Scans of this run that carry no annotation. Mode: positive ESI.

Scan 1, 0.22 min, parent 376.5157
98.975=4 119.020=5 127.038=5 128.023=6 134.022=4 140.023=5 143.019=4 146.022=7 149.029=7 152.023=8 155.027=27 158.995=6 161.030=14 164.033=13 170.034=15 170.997=6 173.030=7 177.007=7 182.034=14 184.050=5 189.008=9 191.039=41 193.055=7 200.044=100 201.007=4 209.050=10 219.017=10 237.028=6

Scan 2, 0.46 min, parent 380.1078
140.025=2 146.022=3 149.027=3 155.028=10 158.996=3 161.028=4 164.035=3 170.033=6 182.033=4 189.005=2 191.041=12 200.044=45 203.053=100 204.055=3 209.049=4 219.019=2

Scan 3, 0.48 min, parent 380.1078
146.023=2 155.028=8 161.027=5 164.033=3 170.033=4 182.033=3 191.039=13 200.045=46 203.052=100 204.057=3 209.050=4

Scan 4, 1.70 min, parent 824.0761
203.053=100 204.058=3 209.114=3 622.028=3 644.007=46 645.010=10 645.997=3

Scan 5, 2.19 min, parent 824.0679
203.052=100 204.053=5 622.030=5 644.010=36 645.017=11

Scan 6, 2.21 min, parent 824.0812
203.053=100 204.056=13 205.058=4 622.020=5 644.009=57 645.016=10

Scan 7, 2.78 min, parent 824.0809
203.053=100 204.055=12 643.938=5 644.011=41 645.001=8

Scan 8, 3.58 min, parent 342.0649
105.033=36 113.960=5 150.984=11 160.994=10 173.997=5 179.000=29 192.012=6 197.012=50 212.983=6 215.023=100 216.027=8 233.035=7 236.000=16 257.036=5

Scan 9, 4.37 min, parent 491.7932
87.045=30 89.060=100 133.087=50 144.075=79

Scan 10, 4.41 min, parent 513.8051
89.062=61 124.080=47 133.087=100 144.079=31 166.090=27 177.114=64

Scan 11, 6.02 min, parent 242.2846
130.159=28 156.174=4 158.192=27 159.193=5 242.284=100

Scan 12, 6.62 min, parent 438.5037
214.254=6 438.503=100

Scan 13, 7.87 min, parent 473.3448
471.368=11 473.346=100

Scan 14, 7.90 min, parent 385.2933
203.053=17 382.441=5 383.314=36 385.293=100

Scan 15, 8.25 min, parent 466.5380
240.233=25 241.235=4 464.514=7 466.536=100

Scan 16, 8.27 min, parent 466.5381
214.251=3 224.063=3 225.044=3 240.232=17 270.319=2 298.348=4 299.063=4 300.064=2 453.320=2 464.518=8 466.534=100

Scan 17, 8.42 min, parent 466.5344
102.092=2 214.256=3 240.233=16 241.237=2 242.283=3 311.295=15 328.318=4 368.353=25 369.357=4 464.521=7 466.536=100

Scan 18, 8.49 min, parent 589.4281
587.447=8 589.430=100

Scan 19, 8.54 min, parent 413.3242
410.477=18 411.346=15 411.475=11 413.324=100

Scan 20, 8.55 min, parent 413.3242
410.470=12 411.345=8 411.477=3 413.323=100

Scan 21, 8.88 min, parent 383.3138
184.073=6 203.054=19 214.256=6 383.314=100

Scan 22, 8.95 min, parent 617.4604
203.052=3 269.936=3 289.943=5 290.927=4 291.938=5 311.949=4 329.954=5 331.952=12 333.949=4 351.959=4 352.946=3 353.955=5 373.968=3 391.978=4 393.971=20 411.977=4 413.977=10 415.973=17 455.989=21 457.984=7 475.993=24 477.989=37 494.008=4 496.001=3 540.006=100 541.009=4 558.017=34 617.460=100

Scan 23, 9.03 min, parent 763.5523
184.074=50 185.079=4 203.049=3 240.229=3 761.579=4 763.554=100

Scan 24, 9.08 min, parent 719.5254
203.054=2 365.109=1 717.548=3 719.528=100

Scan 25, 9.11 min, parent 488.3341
485.381=100 486.383=56 488.331=19

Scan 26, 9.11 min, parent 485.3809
203.053=3 482.560=7 485.382=100

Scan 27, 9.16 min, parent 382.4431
109.102=12 186.223=3 203.053=8 214.223=2 214.252=10 215.260=2 382.441=100

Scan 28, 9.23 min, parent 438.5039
186.219=1 214.254=3 242.283=2 270.314=3 271.321=1 298.345=1 438.503=100

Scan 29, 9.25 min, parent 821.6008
184.073=1 203.051=2 644.013=1 819.619=4 820.095=1 821.596=100

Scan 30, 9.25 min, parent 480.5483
240.232=30 241.234=5 268.264=39 269.267=9 312.363=4 480.551=100

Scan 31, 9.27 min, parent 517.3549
184.892=5 203.049=6 515.401=7 517.354=100

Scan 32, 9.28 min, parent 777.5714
125.003=1 184.073=38 184.171=2 185.077=5 274.093=1 594.433=1 774.657=1 775.606=2 777.570=100

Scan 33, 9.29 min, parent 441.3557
214.251=2 270.313=2 438.504=57 439.506=28 441.355=100

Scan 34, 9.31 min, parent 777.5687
184.074=35 184.170=2 185.076=3 186.076=1 203.050=1 774.654=1 775.588=2 777.571=100

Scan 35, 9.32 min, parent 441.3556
214.254=1 270.316=2 438.504=38 439.508=19 441.355=100

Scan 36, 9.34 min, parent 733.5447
177.115=1 184.071=1 203.051=1 212.200=7 213.206=1 520.425=2 731.417=1 731.563=2 731.620=2 733.544=100

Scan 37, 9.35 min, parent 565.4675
85.103=48 89.061=100 131.107=47 310.316=54 327.337=44

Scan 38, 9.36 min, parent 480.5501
203.052=8 240.233=20 241.234=4 268.262=22 269.273=4 312.358=3 368.427=3 480.550=100

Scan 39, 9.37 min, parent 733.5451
184.072=1 212.200=3 213.203=1 520.421=1 731.570=1 731.606=2 733.545=100

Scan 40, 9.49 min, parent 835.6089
117.089=1 240.233=1 241.234=1 833.630=1 835.612=100

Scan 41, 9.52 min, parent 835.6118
184.074=1 203.054=1 240.232=1 833.634=1 835.612=100

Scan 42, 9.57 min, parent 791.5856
125.001=1 184.073=22 185.076=1 268.264=1 605.549=2 606.562=1 788.617=3 789.620=1 791.586=100

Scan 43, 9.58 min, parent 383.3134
203.049=4 383.314=100

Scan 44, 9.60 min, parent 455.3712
214.253=2 452.519=27 453.526=17 455.372=100

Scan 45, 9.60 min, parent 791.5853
86.098=1 184.074=37 185.077=3 268.265=1 605.549=3 606.554=1 788.618=4 789.615=3 791.586=100

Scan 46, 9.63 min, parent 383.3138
203.057=4 383.314=100

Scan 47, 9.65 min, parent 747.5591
747.560=100

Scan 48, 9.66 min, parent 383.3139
203.053=8 383.314=100

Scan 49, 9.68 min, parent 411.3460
410.473=13 411.344=100 411.478=4

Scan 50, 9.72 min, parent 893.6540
133.086=1 203.047=1 305.981=1 891.670=1 893.656=100

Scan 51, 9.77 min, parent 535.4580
85.102=7 117.092=4 203.054=15 305.132=9 361.192=45 362.196=15 365.101=8 417.256=23 418.260=13 473.320=20 474.325=7 495.301=100 496.305=30 531.878=8 532.371=26 532.877=9 533.371=6

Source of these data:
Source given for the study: food metagenome
Instrument: maXis
Extract: ethanol
Method: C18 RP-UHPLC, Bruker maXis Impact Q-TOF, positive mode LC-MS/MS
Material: food and beverage
Data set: Global Foodomics dataset 3500
Tags: food
